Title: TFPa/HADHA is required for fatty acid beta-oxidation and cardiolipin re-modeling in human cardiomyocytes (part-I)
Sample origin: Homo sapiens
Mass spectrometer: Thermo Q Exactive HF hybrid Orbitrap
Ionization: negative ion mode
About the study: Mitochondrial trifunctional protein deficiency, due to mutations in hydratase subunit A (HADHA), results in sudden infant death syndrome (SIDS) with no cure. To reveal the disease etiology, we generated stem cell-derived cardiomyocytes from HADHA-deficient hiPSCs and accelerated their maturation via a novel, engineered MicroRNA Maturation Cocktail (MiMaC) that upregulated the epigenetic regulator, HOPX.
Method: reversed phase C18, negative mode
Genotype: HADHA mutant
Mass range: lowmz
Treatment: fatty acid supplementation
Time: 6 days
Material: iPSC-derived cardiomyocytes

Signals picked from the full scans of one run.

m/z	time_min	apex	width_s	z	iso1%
718.5399	5.32	1.8e5	4	-	-
874.5802	5.32	1.6e5	3	-	-
178.0612	5.32	1.2e5	7	-	-
214.0798	5.33	6.3e5	13	-	-
895.6279	5.33	1.2e5	3	-	-
212.0859	5.34	9.8e5	271	-	-
212.0197	5.34	9.0e5	6	-	-
519.4056	5.34	8.1e5	4	1	37
533.4223	5.34	2.2e5	2	-	-
212.9270	5.35	1.6e5	3	-	-
567.5112	5.36	4.9e5	4	1	40
854.5917	5.36	4.3e5	7	1	56
211.2264	5.36	1.8e5	3	-	-
557.4820	5.36	1.3e5	2	-	-
815.6296	5.36	1.3e5	3	-	-
687.5455	5.36	3.3e5	4	1	50
212.0933	5.36	2.8e5	5	-	-
584.5012	5.36	1.5e5	2	-	-
215.8996	5.36	1.4e5	5	-	-
795.5522	5.36	1.4e5	5	-	-
817.5599	5.36	1.3e5	5	-	-
901.5992	5.36	1.2e5	5	-	-
714.5097	5.37	5.3e5	4	-	-
212.0489	5.38	1.2e5	3	-	-
760.5300	5.39	2.7e5	3	-	-
818.1840	5.39	1.5e5	4	-	-
212.0152	5.39	7.4e5	6	-	-
715.5122	5.39	2.6e5	3	-	-
710.5132	5.40	6.8e5	3	1	49
230.0487	5.40	3.2e5	3	-	-
204.6481	5.41	9.8e5	4	-	-
744.5534	5.41	7.2e5	3	1	40
204.8989	5.41	4.7e5	5	-	-
819.0200	5.41	3.2e5	4	1	47
204.9050	5.41	2.5e5	4	-	-
800.5618	5.41	2.2e5	3	-	-
181.1326	5.41	1.7e5	3	-	-
185.1313	5.41	1.4e5	3	-	-
204.6542	5.42	5.1e5	5	-	-
816.5577	5.42	2.2e5	3	-	-
900.5947	5.42	1.9e5	3	-	-
772.5513	5.42	2.8e5	3	-	-
672.4980	5.42	2.2e5	3	-	-
253.0751	5.42	1.8e5	2	-	-
839.5636	5.42	1.8e5	5	-	-
212.9275	5.42	1.6e5	4	-	-
239.0592	5.43	2.1e5	5	-	-
279.2329	5.43	1.9e5	3	-	-
165.0399	5.43	1.7e5	3	-	-
762.5451	5.44	2.6e5	5	-	-
159.9746	5.44	1.6e5	6	-	-
854.5924	5.46	7.8e5	4	1	56
191.6351	5.46	1.6e5	7	-	-
828.6135	5.46	1.2e5	4	-	-
894.6242	5.46	6.4e5	5	1	50
621.5213	5.46	3.8e5	4	1	37
211.1521	5.46	2.0e5	5	-	-
770.5689	5.46	2.0e5	4	-	-
926.6124	5.46	1.6e5	8	1	84
535.3676	5.46	1.2e5	1	-	-
212.0972	5.47	1.7e5	19	-	-
212.1290	5.48	7.7e5	6	-	-
212.0556	5.48	2.8e5	14	-	-
208.3528	5.48	1.6e5	4	-	-
880.6082	5.48	1.4e5	4	-	-
149.1351	5.48	1.4e5	4	-	-
212.0652	5.49	9.3e5	145	-	-
149.1314	5.49	2.5e5	4	-	-
791.6303	5.49	2.2e5	3	-	-
896.6322	5.49	1.2e5	3	-	-
214.0799	5.50	6.3e5	11	1	16
805.1059	5.50	1.8e5	2	-	-
807.5936	5.50	1.3e5	2	-	-
166.0320	5.50	1.3e5	3	-	-
145.6277	5.50	1.2e5	3	-	-
212.0154	5.51	6.4e5	5	-	-
901.6191	5.51	2.1e5	4	1	73
804.1083	5.51	2.0e5	3	-	-
786.6114	5.51	1.8e5	4	-	-
156.0557	5.51	1.4e5	5	-	-
696.4885	5.51	1.2e5	4	-	-
212.0590	5.52	4.9e5	86	-	-
803.1068	5.53	2.3e5	4	-	-
208.3500	5.53	1.5e5	7	-	-
225.0617	5.54	4.4e5	3	-	-
393.2953	5.54	1.6e5	5	-	-
179.1311	5.54	1.5e5	4	-	-
240.0583	5.54	8.3e5	3	1	17
315.0749	5.54	7.6e5	3	1	17
149.0085	5.54	6.6e5	3	-	-
241.0562	5.54	6.6e5	3	-	-
1025.2548	5.54	5.9e5	4	1	95
826.5983	5.54	3.6e5	4	1	67
212.0557	5.54	2.9e5	9	-	-
166.0395	5.55	8.9e5	3	-	-
297.0470	5.55	6.6e5	3	1	20
224.0269	5.55	3.1e5	2	-	-
852.6134	5.55	3.0e5	9	-	-
225.0251	5.55	2.0e5	3	-	-
465.3263	5.55	1.5e5	5	-	-
842.5918	5.56	7.3e5	9	1	46
762.5423	5.56	4.6e5	4	1	49
282.2520	5.56	2.3e5	23	-	-
304.2468	5.56	1.7e5	10	-	-
917.6128	5.56	1.4e5	3	-	-
212.1311	5.58	8.7e5	35	-	-
316.1040	5.58	4.1e5	50	-	-
383.1745	5.58	1.9e5	14	-	-
159.0664	5.58	1.5e5	11	-	-
834.5284	5.58	1.4e5	5	-	-
625.5167	5.58	8.1e5	4	1	40
191.6349	5.58	7.2e5	4	-	-
866.4664	5.58	4.0e5	4	-	-
848.5435	5.58	4.0e5	5	1	62
598.4970	5.58	3.9e5	4	-	-
191.6405	5.58	3.7e5	4	-	-
191.8857	5.58	3.5e5	4	-	-
507.3744	5.58	3.4e5	21	-	-
116.9273	5.58	2.8e5	4	-	-
359.1536	5.58	2.5e5	11	-	-
311.1689	5.58	2.2e5	4	-	-
279.2328	5.58	2.2e5	13	-	-
434.3383	5.58	2.2e5	7	-	-
619.4623	5.58	2.1e5	11	-	-
562.5212	5.58	2.0e5	3	-	-
191.8912	5.58	1.8e5	4	-	-
341.1276	5.58	1.7e5	6	-	-
208.3528	5.58	1.7e5	4	-	-
600.4980	5.58	1.6e5	4	-	-
819.6390	5.58	1.5e5	4	-	-
533.4065	5.58	1.5e5	6	-	-
215.8964	5.59	1.6e5	9	-	-
304.2418	5.59	1.5e5	1	-	-
134.8935	5.60	5.7e5	9	-	-
139.0059	5.60	3.3e5	10	-	-
101.9325	5.60	2.4e5	10	-	-
136.8905	5.60	1.7e5	5	-	-
842.4656	5.60	1.7e5	4	-	-
212.1286	5.61	6.8e5	3	-	-
394.2630	5.61	3.5e5	9	-	-
367.2438	5.61	3.1e5	9	-	-
185.6350	5.61	1.8e5	5	-	-
853.6171	5.61	1.6e5	8	-	-
294.1794	5.61	1.5e5	8	-	-
144.0192	5.61	1.3e5	3	-	-
212.0154	5.63	7.1e5	7	1	11
780.5564	5.63	1.8e5	4	1	70
493.3590	5.63	1.7e5	5	-	-
135.0347	5.63	1.7e5	10	-	-
605.4467	5.63	1.2e5	2	-	-
762.5711	5.64	2.1e5	3	1	74
824.5434	5.64	1.9e5	5	1	71
810.5283	5.64	1.6e5	3	1	55
255.0727	5.64	1.3e5	6	-	-
127.0001	5.64	7.1e5	16	-	-
118.0398	5.64	4.4e5	27	-	-
302.0886	5.64	2.7e5	9	-	-
806.5929	5.64	2.0e5	3	1	43
114.9351	5.64	1.9e5	17	-	-
303.2331	5.64	1.8e5	2	-	-
122.0348	5.64	1.8e5	7	-	-
814.5981	5.64	1.5e5	2	-	-
369.2410	5.64	1.2e5	9	-	-
743.1403	5.65	4.6e5	3	-	-
744.1401	5.65	3.6e5	2	1	61
854.6284	5.65	2.9e5	7	1	71
788.5830	5.66	7.6e5	4	1	54
146.0237	5.66	1.5e5	11	-	-
850.4710	5.67	1.4e5	3	-	-
698.5134	5.67	1.3e5	3	-	-
818.5333	5.67	1.2e5	9	-	-
832.5496	5.68	2.5e5	4	-	-
187.6362	5.68	2.3e5	8	-	-
171.1381	5.68	1.8e5	3	-	-
157.0509	5.68	1.7e5	9	-	-
212.1000	5.68	1.5e5	3	-	-
212.0524	5.68	1.4e5	15	-	-
750.4666	5.68	1.4e5	6	-	-
187.6414	5.68	1.3e5	8	-	-
159.9746	5.69	2.4e5	9	-	-
675.5354	5.69	1.2e5	2	-	-
181.1327	5.69	1.4e5	5	-	-
148.8855	5.70	6.5e5	4	-	-
145.3815	5.70	3.9e5	4	-	-
148.8893	5.70	3.5e5	5	-	-
149.1363	5.70	2.6e5	4	-	-
304.2469	5.70	2.2e5	4	-	-
595.2758	5.70	2.2e5	4	-	-
806.5331	5.70	2.1e5	4	-	-
145.3852	5.70	2.1e5	4	-	-
931.9198	5.70	2.0e5	3	-	-
155.0703	5.70	1.5e5	3	-	-
595.7966	5.70	1.5e5	4	-	-
149.1400	5.70	1.3e5	4	-	-
764.5824	5.71	5.6e5	4	1	49
838.5983	5.71	1.7e5	4	-	-
852.6136	5.72	6.7e5	5	1	64
832.6085	5.72	5.8e5	4	1	60
857.6117	5.72	5.4e5	6	1	40
620.5375	5.72	4.6e5	4	1	44
